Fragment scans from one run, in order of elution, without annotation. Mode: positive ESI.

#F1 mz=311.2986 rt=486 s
Top (> 70 %):
311.296
Low (≤ 10 %):
83.084, 85.100, 93.036, 117.076, 123.116, 153.140, 163.154, 166.205, 169.189, 274.088, 308.206, 309.330

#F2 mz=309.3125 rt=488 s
Top (> 70 %):
85.101
High (30–70 %):
81.070, 133.086, 139.113, 174.090, 185.080, 198.880, 270.283

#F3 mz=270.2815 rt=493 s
Top (> 70 %):
270.279
Mid (10–30 %):
83.089
Low (≤ 10 %):
139.114, 168.857, 181.083, 212.195

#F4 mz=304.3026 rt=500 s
Top (> 70 %):
304.302
Mid (10–30 %):
80.051
Low (≤ 10 %):
114.036, 153.098, 162.907, 235.216, 302.279

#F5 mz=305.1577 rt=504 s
Top (> 70 %):
80.053, 179.083, 209.871, 233.954, 269.146, 303.120

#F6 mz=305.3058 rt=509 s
Top (> 70 %):
305.305
Mid (10–30 %):
80.051, 121.089, 149.097, 173.092, 244.175, 247.064, 261.138, 287.192

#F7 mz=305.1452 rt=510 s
Top (> 70 %):
80.049, 303.309
High (30–70 %):
79.055

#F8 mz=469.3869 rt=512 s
Top (> 70 %):
469.391
Low (≤ 10 %):
121.099, 165.164, 180.898, 303.140, 305.134, 325.314, 326.291, 365.333, 405.038, 453.281, 466.308, 467.335, 467.366

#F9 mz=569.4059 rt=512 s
Top (> 70 %):
569.398
Low (≤ 10 %):
89.059, 99.049, 117.090, 173.152, 185.134, 204.063, 229.105, 231.205, 240.929, 362.423, 525.667, 566.580, 567.873

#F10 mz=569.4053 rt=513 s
Top (> 70 %):
569.402
Mid (10–30 %):
81.033, 175.144, 214.158, 275.112, 283.274, 566.569, 567.495
Low (≤ 10 %):
115.110, 117.090, 524.424, 554.543, 567.407, 567.436

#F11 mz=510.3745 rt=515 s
Top (> 70 %):
117.091, 233.179
High (30–70 %):
85.100, 90.063, 137.109, 175.128, 242.137, 251.183, 271.137, 283.262, 434.502, 491.414, 507.329, 508.567

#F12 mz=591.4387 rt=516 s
Top (> 70 %):
311.295
High (30–70 %):
227.203, 310.313, 588.386
Mid (10–30 %):
131.072, 312.303, 588.894, 589.393
Low (≤ 10 %):
87.046, 117.094, 140.072, 153.114, 225.161, 472.683

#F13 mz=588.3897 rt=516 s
Top (> 70 %):
227.201, 311.294
High (30–70 %):
558.017, 586.049, 586.419, 588.381
Mid (10–30 %):
115.110, 308.147, 312.303, 570.007, 585.421
Low (≤ 10 %):
121.103, 173.160, 211.259

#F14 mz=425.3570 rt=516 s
Top (> 70 %):
87.043
High (30–70 %):
97.103, 143.086, 180.183, 196.966, 311.125, 314.063, 364.200, 423.278

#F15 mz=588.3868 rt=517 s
Top (> 70 %):
227.201, 588.389
High (30–70 %):
311.289, 558.020, 586.047
Mid (10–30 %):
131.075, 189.138, 199.134, 199.167, 228.208, 255.235, 331.957, 494.004, 585.438

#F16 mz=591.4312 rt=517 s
Top (> 70 %):
311.294
High (30–70 %):
227.199, 588.388, 591.425
Mid (10–30 %):
117.090, 175.137, 310.312, 588.886, 589.357
Low (≤ 10 %):
87.044, 165.103, 228.203, 312.290, 327.334

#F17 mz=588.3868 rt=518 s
Top (> 70 %):
588.387
High (30–70 %):
227.199, 311.292, 558.024, 586.049
Mid (10–30 %):
124.085, 131.069, 137.113, 228.207, 586.411
Low (≤ 10 %):
226.934, 536.737, 567.490, 586.446

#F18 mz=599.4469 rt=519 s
Top (> 70 %):
599.453
Mid (10–30 %):
87.045
Low (≤ 10 %):
98.985, 123.119, 133.086, 203.141, 227.202, 244.222, 287.146, 326.285, 350.281, 501.305, 538.024, 597.431

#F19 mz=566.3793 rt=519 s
Top (> 70 %):
566.374
High (30–70 %):
227.204, 310.312, 311.296
Mid (10–30 %):
85.102, 176.139, 214.153, 228.208, 233.182, 282.280, 299.303, 309.278, 541.368, 564.427

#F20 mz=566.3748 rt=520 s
Top (> 70 %):
311.301, 566.369
High (30–70 %):
227.202, 282.278
Mid (10–30 %):
229.210, 285.137, 309.344, 310.308, 312.311, 359.274, 409.320, 541.360, 564.450
Low (≤ 10 %):
199.161

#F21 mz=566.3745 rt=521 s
Top (> 70 %):
566.378
High (30–70 %):
282.282, 311.296
Mid (10–30 %):
87.043, 89.061, 133.087, 227.199, 310.306, 442.480, 563.374, 564.371
Low (≤ 10 %):
117.095, 309.118, 312.333

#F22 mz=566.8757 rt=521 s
Top (> 70 %):
566.872
High (30–70 %):
311.293
Mid (10–30 %):
212.151, 227.203, 228.202, 281.293, 282.278, 283.287, 300.306, 309.279, 309.323, 310.301, 312.310, 564.374

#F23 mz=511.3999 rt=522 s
Top (> 70 %):
511.402
Mid (10–30 %):
175.126, 508.553
Low (≤ 10 %):
79.054, 82.948, 85.101, 117.090, 227.196, 292.232, 331.339, 404.351, 473.337, 509.270, 509.343

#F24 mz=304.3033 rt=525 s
Top (> 70 %):
304.300
Low (≤ 10 %):
80.050, 163.883, 179.110, 243.870, 255.844, 256.265, 257.227, 262.833, 302.270, 302.301

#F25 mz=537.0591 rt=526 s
Top (> 70 %):
282.282
High (30–70 %):
117.092
Mid (10–30 %):
87.045, 100.082, 108.088, 146.110, 175.141, 233.176, 254.246, 281.294, 283.284, 299.306, 390.243, 535.268

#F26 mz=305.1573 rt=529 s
Top (> 70 %):
305.157
High (30–70 %):
80.053
Mid (10–30 %):
85.102, 262.838, 303.135

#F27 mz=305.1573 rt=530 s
Top (> 70 %):
305.161
Mid (10–30 %):
177.134, 210.147, 285.812, 289.129, 303.105, 303.134, 303.188

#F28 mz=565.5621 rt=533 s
Top (> 70 %):
565.569
High (30–70 %):
282.281, 310.309
Mid (10–30 %):
117.092, 281.294, 283.287, 299.310, 312.319, 327.337
Low (≤ 10 %):
215.147, 247.842, 284.211, 328.334, 563.373

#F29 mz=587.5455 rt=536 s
Top (> 70 %):
586.041, 587.545
High (30–70 %):
558.018
Mid (10–30 %):
87.050, 89.063, 112.051, 204.970, 560.859, 585.421, 585.899
Low (≤ 10 %):
109.072, 149.047, 292.238, 485.319

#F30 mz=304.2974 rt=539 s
Top (> 70 %):
304.300
Mid (10–30 %):
80.050
Low (≤ 10 %):
144.051, 302.277

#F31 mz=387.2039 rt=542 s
Top (> 70 %):
387.200
Mid (10–30 %):
341.207, 385.212, 385.251, 385.296
Low (≤ 10 %):
80.948, 109.050, 145.955, 162.902, 185.125, 211.131, 328.204, 339.318, 351.145

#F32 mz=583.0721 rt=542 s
Top (> 70 %):
87.044, 117.090, 186.125
High (30–70 %):
115.072, 133.085, 142.957, 255.234, 283.272, 296.268, 516.844, 558.016, 563.481, 581.273, 581.571

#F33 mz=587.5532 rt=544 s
Top (> 70 %):
587.550
Mid (10–30 %):
558.013, 586.052
Low (≤ 10 %):
87.048, 117.089, 183.135, 244.883, 255.233, 313.324, 334.236, 335.062, 455.990, 473.267, 585.449

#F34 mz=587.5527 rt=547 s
Top (> 70 %):
587.553
Mid (10–30 %):
558.018, 586.047
Low (≤ 10 %):
81.034, 221.119, 326.361, 350.016, 371.753, 393.967, 473.190, 531.244, 557.962, 584.555, 585.387

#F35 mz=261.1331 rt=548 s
Top (> 70 %):
261.130
Low (≤ 10 %):
90.977, 121.062, 157.118, 191.145, 198.185, 246.047

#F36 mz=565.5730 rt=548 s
Top (> 70 %):
282.280, 565.567
High (30–70 %):
310.312
Mid (10–30 %):
281.297, 283.285, 299.307, 309.329, 327.338
Low (≤ 10 %):
117.092, 175.134, 284.295, 300.311, 311.316, 328.342

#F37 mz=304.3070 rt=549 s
Top (> 70 %):
304.303
Mid (10–30 %):
302.315
Low (≤ 10 %):
80.050, 127.113, 199.100

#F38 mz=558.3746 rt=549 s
Top (> 70 %):
87.042, 124.088, 558.380
High (30–70 %):
97.102, 218.277, 255.233, 267.096, 283.273, 284.266, 473.265, 477.264, 503.330, 555.794, 556.325

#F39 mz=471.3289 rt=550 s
Top (> 70 %):
471.330
Low (≤ 10 %):
77.038, 118.088, 135.114, 151.078, 159.079, 162.899, 177.104, 284.804, 293.247, 423.325, 427.257, 469.197, 469.312

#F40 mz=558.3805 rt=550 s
Top (> 70 %):
124.088, 558.388
Mid (10–30 %):
123.121, 177.163, 205.159, 228.049, 237.223, 264.268, 323.011, 357.285, 514.935, 515.311, 555.443, 556.413

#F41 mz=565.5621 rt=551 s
Top (> 70 %):
282.280, 310.312, 565.568
High (30–70 %):
283.284
Mid (10–30 %):
281.296, 299.306, 309.327, 311.315, 327.338
Low (≤ 10 %):
117.091, 300.311, 312.321, 328.338

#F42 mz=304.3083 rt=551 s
Top (> 70 %):
80.053
High (30–70 %):
146.948, 161.134, 285.250
Mid (10–30 %):
223.755, 227.128, 258.109

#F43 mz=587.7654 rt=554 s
Top (> 70 %):
117.089, 175.134, 558.026, 586.036
High (30–70 %):
87.043, 212.916, 584.451
Mid (10–30 %):
186.961, 224.923, 302.207, 325.227, 393.962, 413.989, 473.713

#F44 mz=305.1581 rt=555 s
Top (> 70 %):
305.159
Mid (10–30 %):
303.106
Low (≤ 10 %):
80.049, 85.101, 149.099, 244.165, 283.288, 303.152

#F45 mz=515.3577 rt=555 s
Top (> 70 %):
515.356
Mid (10–30 %):
98.986, 123.095, 287.170, 513.338
Low (≤ 10 %):
89.060, 165.083, 256.263, 259.805, 436.966, 475.286, 512.340, 512.519, 513.414

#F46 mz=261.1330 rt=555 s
Top (> 70 %):
183.804, 259.280
High (30–70 %):
81.070, 200.075, 241.739, 245.886

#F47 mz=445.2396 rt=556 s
Top (> 70 %):
443.308, 443.331
High (30–70 %):
399.239
Mid (10–30 %):
107.081, 140.075, 149.045, 171.107, 175.136, 183.069, 197.080, 209.195, 280.149, 305.227, 351.352

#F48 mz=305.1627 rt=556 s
Top (> 70 %):
80.049, 303.105
High (30–70 %):
105.072, 190.907, 264.750, 303.307

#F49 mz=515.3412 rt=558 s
Top (> 70 %):
185.948, 204.091, 284.269, 347.186, 475.411, 513.328, 513.371
High (30–70 %):
98.990, 228.197, 289.286, 369.219, 385.145, 390.749, 512.502

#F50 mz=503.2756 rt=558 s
Top (> 70 %):
503.280
Mid (10–30 %):
229.142, 501.331
Low (≤ 10 %):
93.071, 109.102, 152.071, 193.196, 369.210, 443.268, 450.508, 456.255, 457.241, 457.280, 458.276

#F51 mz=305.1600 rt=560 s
Top (> 70 %):
305.156
Mid (10–30 %):
80.051
Low (≤ 10 %):
170.913, 275.069, 288.158, 289.126, 303.097

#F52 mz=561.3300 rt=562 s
Top (> 70 %):
559.383, 561.323
High (30–70 %):
282.279, 310.310
Mid (10–30 %):
124.085, 299.302, 515.320, 516.336, 559.483
Low (≤ 10 %):
87.046, 143.091, 175.153, 310.176, 327.336

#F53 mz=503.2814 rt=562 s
Top (> 70 %):
503.287
Mid (10–30 %):
501.336
Low (≤ 10 %):
168.072, 197.111, 203.197, 236.077, 242.291, 261.229, 291.838, 346.978, 353.242, 399.221, 457.275, 501.299

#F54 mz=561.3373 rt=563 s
Top (> 70 %):
282.282, 310.310, 559.382
Mid (10–30 %):
87.050, 124.090, 125.081, 281.298, 283.291, 327.337, 457.286, 515.325, 559.470, 559.512
Low (≤ 10 %):
369.232

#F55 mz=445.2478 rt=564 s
Top (> 70 %):
443.328
High (30–70 %):
399.244, 428.366, 442.318
Mid (10–30 %):
93.071, 116.056, 137.007, 233.180, 277.099, 296.166, 354.233, 360.332, 441.395, 443.388

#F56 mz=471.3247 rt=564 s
Top (> 70 %):
471.330
Low (≤ 10 %):
98.985, 175.110, 221.141, 239.998, 281.820, 305.096, 353.202, 368.015, 419.248, 432.808, 469.213, 469.313, 469.404

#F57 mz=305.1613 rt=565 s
Top (> 70 %):
305.158
Low (≤ 10 %):
80.049, 86.105, 91.063, 105.033, 212.242, 235.279, 303.147, 303.324

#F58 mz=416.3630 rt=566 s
Top (> 70 %):
416.362
High (30–70 %):
151.075
Mid (10–30 %):
80.948, 81.069, 138.071, 172.934, 177.093, 190.906, 191.106, 313.196, 369.264
Low (≤ 10 %):
133.103, 187.116, 206.132

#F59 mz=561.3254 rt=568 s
Top (> 70 %):
559.386, 561.328
High (30–70 %):
282.283, 310.318
Mid (10–30 %):
313.209, 515.340, 559.529
Low (≤ 10 %):
117.096, 124.088, 190.903, 283.281, 327.336, 536.872, 544.542

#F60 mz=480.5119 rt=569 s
Top (> 70 %):
480.517
Mid (10–30 %):
203.064
Low (≤ 10 %):
98.985, 147.120, 167.077, 177.120, 261.172, 272.975, 284.305, 325.308, 378.366, 381.328, 436.986, 462.962

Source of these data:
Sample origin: Homo sapiens
MS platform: maXis
Study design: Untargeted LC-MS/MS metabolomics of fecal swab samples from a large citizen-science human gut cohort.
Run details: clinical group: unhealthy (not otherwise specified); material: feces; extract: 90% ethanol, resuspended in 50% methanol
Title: AmericanGut3K dataset
Keywords: Fecal
MassIVE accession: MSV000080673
